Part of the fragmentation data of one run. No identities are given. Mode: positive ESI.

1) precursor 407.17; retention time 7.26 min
n,m/z,RelativeIntensity
1,227.1066,11
2,241.1228,16
3,269.1172,13
4,287.1274,14
5,297.1114,12
6,301.1424,13
7,329.1382,17
8,375.1437,15
9,389.1534,14
10,407.1685,100

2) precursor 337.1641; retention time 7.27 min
n,m/z,RelativeIntensity
1,171.1169,38
2,217.1225,39
3,231.1379,50
4,245.1172,42
5,259.1329,69
6,273.1484,43
7,277.1433,44
8,291.1591,40
9,319.1541,73
10,337.1638,100

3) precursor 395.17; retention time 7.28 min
n,m/z,RelativeIntensity
1,229.1223,34
2,243.1377,26
3,257.1169,37
4,271.1328,31
5,285.1122,24
6,289.1433,25
7,317.1384,42
8,345.1329,29
9,363.1440,35
10,395.1688,100

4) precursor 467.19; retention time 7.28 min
n,m/z,RelativeIntensity
1,109.0650,14
2,283.1322,19
3,297.1116,15
4,311.1274,19
5,315.1227,14
6,329.1386,15
7,389.1565,16
8,435.1632,17
9,447.3469,15
10,467.1902,100

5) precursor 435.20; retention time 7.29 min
n,m/z,RelativeIntensity
1,119.0852,69
2,269.1527,79
3,283.1336,70
4,297.1480,85
5,311.1635,91
6,325.1426,69
7,339.1599,74
8,357.1714,75
9,403.1321,93
10,417.1942,100

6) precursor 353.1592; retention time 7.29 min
n,m/z,RelativeIntensity
1,173.0963,60
2,187.1116,64
3,215.1074,78
4,233.1173,61
5,243.1012,56
6,257.1171,52
7,275.1279,95
8,293.1382,58
9,335.1493,55
10,353.1586,100

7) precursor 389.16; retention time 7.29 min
n,m/z,RelativeIntensity
1,237.1290,8
2,311.1320,9
3,311.1591,8
4,325.1799,10
5,343.1536,8
6,343.1904,8
7,345.1682,13
8,371.1457,9
9,371.1876,14
10,389.1578,100

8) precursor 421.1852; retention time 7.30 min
n,m/z,RelativeIntensity
1,283.1322,17
2,297.1480,21
3,311.1273,19
4,315.1585,18
5,325.1431,17
6,343.1546,24
7,361.1658,17
8,389.1607,16
9,403.1729,24
10,421.1861,100

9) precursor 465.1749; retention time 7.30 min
n,m/z,RelativeIntensity
1,109.0644,9
2,281.1508,10
3,309.1459,9
4,313.1402,10
5,341.1765,10
6,387.1777,9
7,433.1389,16
8,447.1973,9
9,447.3456,13
10,465.1681,100

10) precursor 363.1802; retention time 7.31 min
n,m/z,RelativeIntensity
1,229.1230,33
2,239.1434,31
3,243.1383,35
4,257.1536,38
5,285.1480,48
6,299.1635,45
7,303.1585,36
8,317.1745,41
9,345.1697,56
10,363.1804,100

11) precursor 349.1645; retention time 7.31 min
n,m/z,RelativeIntensity
1,183.1163,27
2,229.1232,35
3,243.1377,40
4,257.1538,29
5,271.1329,44
6,285.1485,32
7,289.1435,28
8,303.1586,41
9,331.1537,46
10,349.1644,100

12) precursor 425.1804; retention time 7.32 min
n,m/z,RelativeIntensity
1,173.0966,77
2,227.1073,100
3,241.1227,73
4,269.1175,78
5,287.1277,95
6,315.1225,74
7,329.1383,91
8,333.1330,78
9,347.1497,87
10,393.1551,83

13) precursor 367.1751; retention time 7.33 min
n,m/z,RelativeIntensity
1,215.1074,64
2,229.1220,82
3,243.1382,77
4,271.1324,69
5,275.1281,64
6,289.1429,100
7,303.1584,58
8,317.1382,62
9,349.1651,63
10,367.1743,82

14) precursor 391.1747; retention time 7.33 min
n,m/z,RelativeIntensity
1,149.0234,98
2,211.1482,19
3,273.1844,23
4,285.1483,18
5,313.1430,20
6,327.1591,16
7,347.2219,16
8,359.1493,17
9,373.1649,23
10,391.1740,100

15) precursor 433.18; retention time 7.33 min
n,m/z,RelativeIntensity
1,173.0964,58
2,227.1069,57
3,239.1072,58
4,267.1384,60
5,295.1321,71
6,313.1426,77
7,327.1585,59
8,355.1538,78
9,401.1628,84
10,415.1705,100

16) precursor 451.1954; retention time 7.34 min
n,m/z,RelativeIntensity
1,295.1323,18
2,299.1264,18
3,299.1628,18
4,313.1428,21
5,327.1592,20
6,401.1600,17
7,419.1758,23
8,433.1855,18
9,447.3463,18
10,451.1998,100

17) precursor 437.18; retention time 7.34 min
n,m/z,RelativeIntensity
1,229.1220,12
2,257.1176,11
3,285.1120,12
4,299.1273,13
5,313.1425,12
6,327.1552,11
7,341.1378,13
8,359.1488,15
9,405.1536,17
10,437.1855,100

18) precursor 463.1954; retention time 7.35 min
n,m/z,RelativeIntensity
1,109.0647,67
2,145.1011,70
3,161.0961,77
4,279.1372,67
5,297.1479,67
6,325.1435,70
7,353.1374,78
8,431.1735,100
9,445.1833,71
10,447.3453,66

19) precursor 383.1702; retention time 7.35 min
n,m/z,RelativeIntensity
1,185.0962,73
2,203.1068,64
3,227.1079,68
4,231.1011,79
5,245.1174,98
6,259.1326,82
7,273.1113,98
8,287.1277,72
9,305.1377,100
10,383.1749,74

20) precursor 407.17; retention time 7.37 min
n,m/z,RelativeIntensity
1,241.1227,13
2,255.1384,14
3,269.1173,16
4,283.1326,13
5,311.1274,13
6,329.1415,14
7,329.1700,13
8,375.1410,16
9,389.2039,13
10,407.1686,100

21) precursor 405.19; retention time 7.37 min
n,m/z,RelativeIntensity
1,239.1425,19
2,267.1375,19
3,281.1534,26
4,299.1636,26
5,327.1586,33
6,341.1754,23
7,345.1702,20
8,359.1857,19
9,387.1804,39
10,405.1916,100

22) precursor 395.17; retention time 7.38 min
n,m/z,RelativeIntensity
1,215.1071,24
2,229.1219,22
3,257.1190,33
4,271.1346,25
5,285.1133,25
6,289.1451,23
7,299.1293,24
8,317.1400,37
9,363.1456,23
10,395.1711,100

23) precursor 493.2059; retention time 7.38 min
n,m/z,RelativeIntensity
1,81.0701,11
2,109.0649,12
3,135.0805,13
4,283.1336,11
5,323.1284,11
6,415.1746,12
7,447.3470,14
8,461.1856,16
9,475.1957,14
10,493.2068,100

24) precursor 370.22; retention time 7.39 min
n,m/z,RelativeIntensity
1,187.1116,8
2,205.1224,12
3,215.1075,7
4,233.1171,14
5,251.1273,11
6,321.1333,6
7,335.1493,7
8,335.1850,100
9,353.1591,7
10,353.1967,10

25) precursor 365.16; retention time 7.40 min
n,m/z,RelativeIntensity
1,227.1069,27
2,241.1222,21
3,245.1170,26
4,287.1277,31
5,301.1798,21
6,305.1382,24
7,333.1330,25
8,347.1483,23
9,347.1864,26
10,365.1581,100

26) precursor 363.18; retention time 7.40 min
n,m/z,RelativeIntensity
1,197.1325,37
2,257.1536,46
3,271.1326,36
4,285.1480,58
5,299.1634,52
6,303.1582,36
7,317.1743,39
8,327.1588,42
9,345.1699,61
10,363.1809,100

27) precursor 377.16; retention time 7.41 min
n,m/z,RelativeIntensity
1,211.1121,15
2,229.1222,14
3,271.1330,14
4,281.1537,14
5,299.1276,17
6,299.1638,18
7,313.1793,14
8,317.1393,14
9,359.1865,17
10,377.1581,100

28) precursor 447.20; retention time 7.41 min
n,m/z,RelativeIntensity
1,135.0803,58
2,253.1232,54
3,281.1538,55
4,327.1584,58
5,341.1746,76
6,369.1700,87
7,383.1857,56
8,397.1656,55
9,415.1363,61
10,429.1918,100

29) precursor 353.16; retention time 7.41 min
n,m/z,RelativeIntensity
1,173.0962,93
2,187.1119,66
3,205.1224,72
4,215.1068,82
5,219.1020,97
6,233.1173,80
7,261.1120,61
8,275.1277,65
9,335.1851,69
10,353.1591,100

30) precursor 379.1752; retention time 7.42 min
n,m/z,RelativeIntensity
1,241.1228,42
2,255.1379,37
3,273.1485,37
4,287.1272,31
5,301.1427,50
6,315.1590,32
7,333.1697,32
8,347.1495,34
9,361.1649,40
10,379.1747,100

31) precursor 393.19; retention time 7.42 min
n,m/z,RelativeIntensity
1,227.1075,60
2,255.1375,66
3,269.1536,60
4,297.1474,67
5,315.1583,90
6,329.1747,60
7,343.1539,59
8,361.1258,63
9,375.1802,87
10,393.1910,100

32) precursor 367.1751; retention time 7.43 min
n,m/z,RelativeIntensity
1,157.1012,51
2,215.1072,71
3,229.1222,100
4,243.1379,69
5,271.1329,66
6,275.1275,58
7,289.1434,91
8,317.1382,71
9,335.1495,61
10,349.1672,56

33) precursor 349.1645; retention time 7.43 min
n,m/z,RelativeIntensity
1,229.1222,37
2,243.1384,41
3,257.1536,37
4,271.1326,43
5,285.1479,32
6,289.1432,42
7,303.1582,40
8,317.1384,31
9,331.1535,48
10,349.1640,100

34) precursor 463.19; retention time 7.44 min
n,m/z,RelativeIntensity
1,109.0647,9
2,119.0855,9
3,223.1119,9
4,253.1217,10
5,371.1485,10
6,385.1609,13
7,431.1725,11
8,445.1853,10
9,447.3471,10
10,463.1966,100

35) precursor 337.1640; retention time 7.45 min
n,m/z,RelativeIntensity
1,213.1274,40
2,217.1219,42
3,231.1380,46
4,245.1170,44
5,259.1328,60
6,273.1486,36
7,277.1429,41
8,291.1588,51
9,319.1538,66
10,337.1639,100

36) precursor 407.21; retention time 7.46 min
n,m/z,RelativeIntensity
1,241.1225,72
2,283.1325,69
3,287.1270,71
4,311.1270,67
5,329.1379,88
6,329.1751,70
7,347.1487,77
8,375.1404,100
9,389.1995,70
10,407.2070,72

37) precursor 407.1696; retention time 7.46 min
n,m/z,RelativeIntensity
1,227.1070,13
2,241.1225,13
3,255.1383,13
4,269.1181,14
5,329.1383,16
6,347.1496,13
7,375.1413,14
8,389.1520,13
9,389.2022,16
10,407.1681,100

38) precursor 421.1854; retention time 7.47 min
n,m/z,RelativeIntensity
1,255.1376,11
2,269.1175,11
3,283.1324,11
4,297.1478,12
5,315.1585,13
6,343.1547,20
7,371.1468,15
8,389.1610,13
9,403.1720,15
10,421.1843,100

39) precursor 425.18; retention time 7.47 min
n,m/z,RelativeIntensity
1,227.1068,60
2,241.1224,56
3,269.1170,60
4,273.1123,61
5,287.1277,72
6,301.1432,58
7,315.1213,66
8,333.1334,61
9,375.1419,58
10,393.1581,100

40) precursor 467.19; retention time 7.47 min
n,m/z,RelativeIntensity
1,189.0909,12
2,269.1174,15
3,283.1325,14
4,297.1111,11
5,311.1273,14
6,329.1393,16
7,389.1554,18
8,435.1628,18
9,447.3470,15
10,467.1891,100

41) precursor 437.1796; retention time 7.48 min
n,m/z,RelativeIntensity
1,227.1067,10
2,239.1064,10
3,257.1167,10
4,299.1272,14
5,313.1425,10
6,327.1587,10
7,359.1489,14
8,377.1588,10
9,405.1515,13
10,437.1831,100

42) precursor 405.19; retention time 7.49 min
n,m/z,RelativeIntensity
1,281.1532,21
2,299.1269,22
3,299.1630,21
4,327.1594,33
5,341.1757,20
6,345.1705,25
7,373.1220,20
8,373.1661,24
9,387.1830,28
10,405.1916,100

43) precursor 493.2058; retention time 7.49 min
n,m/z,RelativeIntensity
1,107.0857,12
2,173.0962,12
3,215.1073,11
4,227.1068,11
5,241.1227,12
6,337.1442,11
7,447.3471,12
8,461.1807,16
9,475.1898,11
10,493.2076,100

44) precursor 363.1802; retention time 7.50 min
n,m/z,RelativeIntensity
1,243.1374,36
2,257.1529,37
3,285.1483,55
4,299.1639,48
5,303.1589,40
6,317.1750,41
7,327.1591,38
8,331.1545,37
9,345.1700,76
10,363.1805,100

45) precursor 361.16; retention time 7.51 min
n,m/z,RelativeIntensity
1,213.1274,16
2,241.1231,19
3,255.1376,19
4,269.1538,16
5,283.1329,17
6,297.1483,18
7,301.1436,19
8,315.1586,24
9,343.1537,26
10,361.1636,100

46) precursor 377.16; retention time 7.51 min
n,m/z,RelativeIntensity
1,171.1170,12
2,253.1221,13
3,285.1487,13
4,299.1276,13
5,299.1635,14
6,317.1380,12
7,317.1750,12
8,345.1702,13
9,359.1861,19
10,377.1577,100

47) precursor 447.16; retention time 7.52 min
n,m/z,RelativeIntensity
1,107.0855,64
2,119.0857,66
3,187.1113,66
4,225.1281,69
5,309.1462,64
6,323.1638,62
7,369.1703,91
8,415.1322,62
9,415.1840,100
10,429.1880,98

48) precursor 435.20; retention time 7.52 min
n,m/z,RelativeIntensity
1,283.1326,71
2,297.1483,76
3,315.1586,61
4,339.1594,86
5,357.1696,100
6,371.1866,67
7,399.1803,65
8,403.1297,66
9,403.1821,68
10,417.1915,83

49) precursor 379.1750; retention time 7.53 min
n,m/z,RelativeIntensity
1,199.1120,30
2,241.1228,35
3,255.1380,33
4,301.1427,49
5,315.1585,32
6,319.1541,37
7,333.1699,35
8,347.1493,36
9,361.1647,47
10,379.1740,100

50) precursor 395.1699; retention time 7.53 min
n,m/z,RelativeIntensity
1,215.1070,25
2,229.1219,24
3,257.1172,35
4,285.1118,29
5,289.1431,24
6,299.1276,25
7,303.1219,30
8,317.1380,40
9,363.1435,28
10,395.1686,100

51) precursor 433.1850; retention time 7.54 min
n,m/z,RelativeIntensity
1,185.0960,7
2,295.1318,8
3,309.1476,8
4,313.1429,8
5,327.1591,7
6,355.1539,10
7,355.1916,7
8,401.1611,10
9,415.1708,10
10,433.1910,100

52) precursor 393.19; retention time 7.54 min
n,m/z,RelativeIntensity
1,227.1072,48
2,241.1227,46
3,255.1379,49
4,297.1479,42
5,315.1587,66
6,343.1544,39
7,361.1255,36
8,361.1669,36
9,375.1801,57
10,393.1918,100

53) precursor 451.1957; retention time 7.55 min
n,m/z,RelativeIntensity
1,119.0857,19
2,299.1278,18
3,313.1430,23
4,341.1388,19
5,355.1534,20
6,373.1637,19
7,419.1724,19
8,433.1826,23
9,447.3460,21
10,451.1989,100

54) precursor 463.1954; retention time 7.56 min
n,m/z,RelativeIntensity
1,107.0857,12
2,173.0963,11
3,279.1377,11
4,283.1326,11
5,325.1442,12
6,367.1531,11
7,385.1614,12
8,431.1730,18
9,445.1794,12
10,463.1968,100

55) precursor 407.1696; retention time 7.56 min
n,m/z,RelativeIntensity
1,241.1225,13
2,269.1169,15
3,283.1324,13
4,287.1269,12
5,301.1426,12
6,329.1408,14
7,329.1696,13
8,375.1407,16
9,389.1522,14
10,407.1682,100

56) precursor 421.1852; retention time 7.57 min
n,m/z,RelativeIntensity
1,283.1323,18
2,297.1480,16
3,315.1582,14
4,325.1430,15
5,329.1377,14
6,343.1539,18
7,371.1494,14
8,389.1600,18
9,403.1709,13
10,421.1841,100

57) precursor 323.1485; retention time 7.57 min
n,m/z,RelativeIntensity
1,157.1011,36
2,203.1064,45
3,217.1220,52
4,231.1018,36
5,245.1168,55
6,263.1272,40
7,291.1224,37
8,305.1373,39
9,305.1741,36
10,323.1478,100

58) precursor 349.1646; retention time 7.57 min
n,m/z,RelativeIntensity
1,211.1120,21
2,229.1222,30
3,243.1377,36
4,257.1541,26
5,271.1324,35
6,285.1484,27
7,289.1435,27
8,303.1587,29
9,331.1537,41
10,349.1637,100

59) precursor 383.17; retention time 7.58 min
n,m/z,RelativeIntensity
1,185.0963,64
2,203.1066,86
3,217.1222,81
4,227.1083,69
5,231.1015,74
6,245.1171,98
7,273.1121,82
8,287.1279,76
9,305.1382,100
10,351.1437,65

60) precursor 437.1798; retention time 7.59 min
n,m/z,RelativeIntensity
1,157.1011,74
2,227.1059,72
3,241.1238,73
4,269.1165,100
5,283.1323,75
6,287.1280,99
7,301.1435,88
8,329.1382,94
9,343.1538,85
10,361.1647,76

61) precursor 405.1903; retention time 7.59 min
n,m/z,RelativeIntensity
1,267.1377,22
2,285.1483,18
3,299.1638,23
4,313.1430,19
5,327.1593,29
6,341.1748,21
7,345.1705,23
8,373.1683,19
9,387.1781,22
10,405.1912,100

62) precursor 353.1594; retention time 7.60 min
n,m/z,RelativeIntensity
1,173.0961,46
2,187.1120,55
3,201.0909,42
4,215.1070,64
5,233.1169,48
6,247.1325,61
7,261.1123,51
8,275.1278,100
9,321.1328,55
10,353.1596,77

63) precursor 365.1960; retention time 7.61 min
n,m/z,RelativeIntensity
1,125.0597,34
2,219.1380,42
3,227.1075,29
4,231.1743,56
5,259.1692,54
6,277.1793,100
7,287.1277,31
8,287.1638,28
9,301.1795,33
10,347.1862,61

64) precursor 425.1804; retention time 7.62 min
n,m/z,RelativeIntensity
1,227.1071,31
2,241.1233,27
3,245.1168,28
4,255.1023,28
5,269.1173,29
6,287.1269,30
7,301.1428,33
8,315.1220,41
9,347.1483,31
10,425.1844,100

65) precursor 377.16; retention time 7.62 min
n,m/z,RelativeIntensity
1,257.1176,12
2,271.1340,12
3,285.1484,12
4,299.1273,15
5,299.1634,17
6,317.1381,12
7,331.1906,12
8,359.1475,12
9,359.1864,17
10,377.1576,100

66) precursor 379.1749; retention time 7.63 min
n,m/z,RelativeIntensity
1,241.1226,39
2,255.1381,34
3,259.1324,27
4,287.1275,31
5,301.1426,59
6,319.1543,30
7,329.1381,27
8,347.1482,46
9,361.1652,34
10,379.1742,100

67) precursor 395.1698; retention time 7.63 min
n,m/z,RelativeIntensity
1,215.1069,29
2,243.1012,24
3,257.1174,28
4,271.1326,29
5,285.1120,27
6,299.1628,24
7,303.1223,31
8,317.1382,30
9,363.1414,26
10,395.1715,100

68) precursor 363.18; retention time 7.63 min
n,m/z,RelativeIntensity
1,225.1275,39
2,257.1532,47
3,271.1328,38
4,285.1483,52
5,299.1635,38
6,303.1590,38
7,317.1746,41
8,331.1543,41
9,345.1707,59
10,363.1807,100

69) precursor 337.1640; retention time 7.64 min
n,m/z,RelativeIntensity
1,203.1064,51
2,217.1227,61
3,231.1379,64
4,245.1175,54
5,259.1332,74
6,273.1488,57
7,291.1591,53
8,305.1377,52
9,319.1540,75
10,337.1637,100

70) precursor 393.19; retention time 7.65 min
n,m/z,RelativeIntensity
1,255.1381,68
2,297.1478,66
3,301.1429,59
4,315.1584,85
5,329.1744,52
6,343.1547,53
7,361.1277,52
8,361.1630,55
9,375.1818,70
10,393.1919,100

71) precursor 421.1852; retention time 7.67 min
n,m/z,RelativeIntensity
1,255.1386,11
2,269.1175,10
3,283.1324,12
4,297.1478,10
5,301.1426,10
6,311.1275,11
7,343.1544,16
8,389.1588,13
9,403.1709,13
10,421.1841,100

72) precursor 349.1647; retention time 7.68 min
n,m/z,RelativeIntensity
1,159.1171,30
2,187.1116,26
3,229.1225,40
4,243.1386,35
5,271.1326,40
6,289.1430,37
7,303.1585,29
8,317.1383,32
9,331.1539,37
10,349.1644,100

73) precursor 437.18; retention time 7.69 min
n,m/z,RelativeIntensity
1,215.1071,10
2,253.1232,10
3,299.1290,13
4,299.1648,9
5,341.1401,9
6,341.1739,10
7,359.1495,12
8,359.1842,9
9,405.1524,16
10,437.1812,100

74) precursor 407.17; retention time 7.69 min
n,m/z,RelativeIntensity
1,269.1191,14
2,283.1324,12
3,287.1274,13
4,315.1214,13
5,329.1378,13
6,329.1752,16
7,347.1494,13
8,375.1390,18
9,389.1999,13
10,407.1683,100

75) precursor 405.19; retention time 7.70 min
n,m/z,RelativeIntensity
1,173.0963,15
2,267.1376,27
3,285.1481,15
4,299.1638,17
5,327.1592,26
6,345.1709,21
7,359.1862,20
8,373.1676,20
9,387.1804,23
10,405.1915,100

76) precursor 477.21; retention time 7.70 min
n,m/z,RelativeIntensity
1,107.0858,20
2,119.0855,18
3,145.1013,21
4,159.0807,18
5,173.0964,18
6,183.1172,18
7,279.1378,19
8,445.1923,32
9,447.3469,18
10,477.2160,100

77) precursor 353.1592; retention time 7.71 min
n,m/z,RelativeIntensity
1,173.0961,19
2,201.0908,19
3,215.1071,28
4,233.1169,24
5,261.1122,18
6,275.1274,25
7,293.1385,20
8,321.1333,19
9,335.1853,23
10,353.1583,100

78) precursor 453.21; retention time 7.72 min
n,m/z,RelativeIntensity
1,107.0855,75
2,227.1068,79
3,255.1030,94
4,283.1317,80
5,297.1476,96
6,315.1214,70
7,315.1589,74
8,343.1538,100
9,435.2010,83
10,447.3469,96

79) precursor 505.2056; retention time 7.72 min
n,m/z,RelativeIntensity
1,107.0856,10
2,109.0647,9
3,119.0856,10
4,145.1011,9
5,157.1018,5
6,279.1381,8
7,307.1681,5
8,447.3470,11
9,473.1797,10
10,505.2071,100

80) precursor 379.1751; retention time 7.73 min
n,m/z,RelativeIntensity
1,199.1124,30
2,241.1224,30
3,255.1385,26
4,259.1327,25
5,287.1273,28
6,301.1427,39
7,319.1536,31
8,347.1505,22
9,361.1621,26
10,379.1744,100

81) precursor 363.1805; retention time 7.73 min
n,m/z,RelativeIntensity
1,229.1226,34
2,239.1426,30
3,243.1378,32
4,257.1530,37
5,285.1477,47
6,299.1636,35
7,317.1745,42
8,331.1537,32
9,345.1693,53
10,363.1804,100

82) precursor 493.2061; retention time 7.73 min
n,m/z,RelativeIntensity
1,95.0494,9
2,95.0857,8
3,123.0801,8
4,157.1012,8
5,161.0960,8
6,189.0913,8
7,415.1760,8
8,447.3445,13
9,461.1836,13
10,493.2071,100

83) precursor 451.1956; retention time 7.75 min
n,m/z,RelativeIntensity
1,241.1222,14
2,285.1481,14
3,295.1315,16
4,313.1430,17
5,327.1578,15
6,341.1377,14
7,355.1543,16
8,373.1654,19
9,419.1729,16
10,451.1972,100

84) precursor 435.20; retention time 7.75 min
n,m/z,RelativeIntensity
1,283.1322,16
2,297.1484,19
3,339.1596,17
4,343.1543,17
5,357.1700,26
6,371.1865,17
7,385.1640,18
8,403.1808,20
9,417.1948,28
10,435.2057,100

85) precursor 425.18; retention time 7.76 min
n,m/z,RelativeIntensity
1,119.0853,61
2,159.0808,68
3,227.1068,67
4,241.1224,64
5,269.1175,68
6,287.1275,100
7,315.1222,69
8,333.1335,69
9,347.1499,71
10,393.1498,68

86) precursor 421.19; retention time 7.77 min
n,m/z,RelativeIntensity
1,255.1383,13
2,283.1326,14
3,297.1481,12
4,311.1271,11
5,325.1429,12
6,343.1543,16
7,361.1647,11
8,389.1577,17
9,403.1671,14
10,421.1844,100

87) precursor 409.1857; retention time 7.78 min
n,m/z,RelativeIntensity
1,253.1223,33
2,257.1175,36
3,271.1322,42
4,299.1273,41
5,317.1380,40
6,331.1536,45
7,359.1485,35
8,377.1605,39
9,391.1737,38
10,409.1868,100

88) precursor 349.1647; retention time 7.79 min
n,m/z,RelativeIntensity
1,211.1120,31
2,229.1228,33
3,243.1382,35
4,257.1172,32
5,271.1327,39
6,289.1431,36
7,303.1587,30
8,317.1380,32
9,331.1534,45
10,349.1637,100

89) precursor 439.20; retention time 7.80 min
n,m/z,RelativeIntensity
1,241.1237,70
2,259.1331,70
3,269.1171,93
4,283.1328,64
5,287.1277,68
6,301.1428,66
7,329.1385,79
8,361.1662,71
9,407.1749,64
10,439.2043,100

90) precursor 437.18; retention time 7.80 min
n,m/z,RelativeIntensity
1,171.1168,9
2,257.1179,9
3,299.1279,11
4,327.1596,9
5,341.1750,9
6,359.1479,12
7,359.1855,9
8,377.1574,9
9,405.1508,10
10,437.1797,100

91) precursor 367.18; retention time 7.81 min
n,m/z,RelativeIntensity
1,215.1074,48
2,229.1218,58
3,243.1374,49
4,257.1171,43
5,271.1325,46
6,275.1276,44
7,289.1432,72
8,317.1382,54
9,335.1486,49
10,367.1781,100

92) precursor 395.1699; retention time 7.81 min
n,m/z,RelativeIntensity
1,215.1069,22
2,229.1215,22
3,243.1015,22
4,257.1174,33
5,275.1278,22
6,303.1223,27
7,317.1384,34
8,317.1745,22
9,363.1429,23
10,395.1704,100

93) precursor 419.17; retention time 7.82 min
n,m/z,RelativeIntensity
1,239.1061,7
2,267.1363,6
3,281.1516,7
4,295.1658,7
5,341.1361,6
6,341.1729,8
7,387.1392,10
8,387.1872,8
9,401.1984,9
10,419.1645,100

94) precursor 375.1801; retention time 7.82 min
n,m/z,RelativeIntensity
1,241.1227,12
2,255.1384,13
3,269.1544,17
4,297.1476,17
5,311.1631,15
6,315.1587,22
7,329.1753,16
8,343.1552,18
9,357.1699,30
10,375.1794,100

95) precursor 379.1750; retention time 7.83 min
n,m/z,RelativeIntensity
1,199.1120,21
2,213.1277,22
3,227.1071,21
4,241.1224,25
5,259.1325,23
6,301.1428,33
7,319.1538,25
8,347.1484,25
9,361.1647,21
10,379.1741,100

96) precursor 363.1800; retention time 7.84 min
n,m/z,RelativeIntensity
1,243.1381,33
2,257.1537,36
3,271.1331,31
4,285.1485,40
5,299.1640,39
6,303.1588,31
7,317.1747,40
8,331.1541,33
9,345.1701,54
10,363.1803,100

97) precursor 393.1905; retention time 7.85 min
n,m/z,RelativeIntensity
1,269.1540,37
2,283.1328,36
3,287.1638,35
4,297.1484,37
5,315.1588,55
6,333.1663,35
7,343.1546,39
8,361.1667,41
9,375.1805,40
10,393.1917,100

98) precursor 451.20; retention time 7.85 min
n,m/z,RelativeIntensity
1,173.0959,68
2,199.1118,81
3,253.1219,65
4,281.1175,75
5,299.1269,77
6,355.1538,100
7,359.1486,64
8,373.1661,80
9,419.1697,94
10,447.3470,64

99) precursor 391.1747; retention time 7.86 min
n,m/z,RelativeIntensity
1,149.0235,100
2,167.0340,11
3,243.1370,12
4,253.1236,13
5,285.1483,13
6,313.1429,21
7,331.1543,18
8,345.1698,12
9,359.1508,18
10,391.1741,88

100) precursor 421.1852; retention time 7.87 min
n,m/z,RelativeIntensity
1,283.1324,13
2,297.1482,12
3,301.1420,11
4,325.1430,13
5,329.1376,11
6,343.1540,15
7,361.1639,11
8,389.1583,13
9,403.1681,11
10,421.1840,100

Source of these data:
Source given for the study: environmental samples
MS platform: Q Exactive
Run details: extract: PPL solid-phase extraction, methanol elution; method: C18 reverse phase, positive ESI, Q Exactive; material: seawater dissolved organic matter; latitude and longitude as deposited: 34.85 N, 121.40 W
Study: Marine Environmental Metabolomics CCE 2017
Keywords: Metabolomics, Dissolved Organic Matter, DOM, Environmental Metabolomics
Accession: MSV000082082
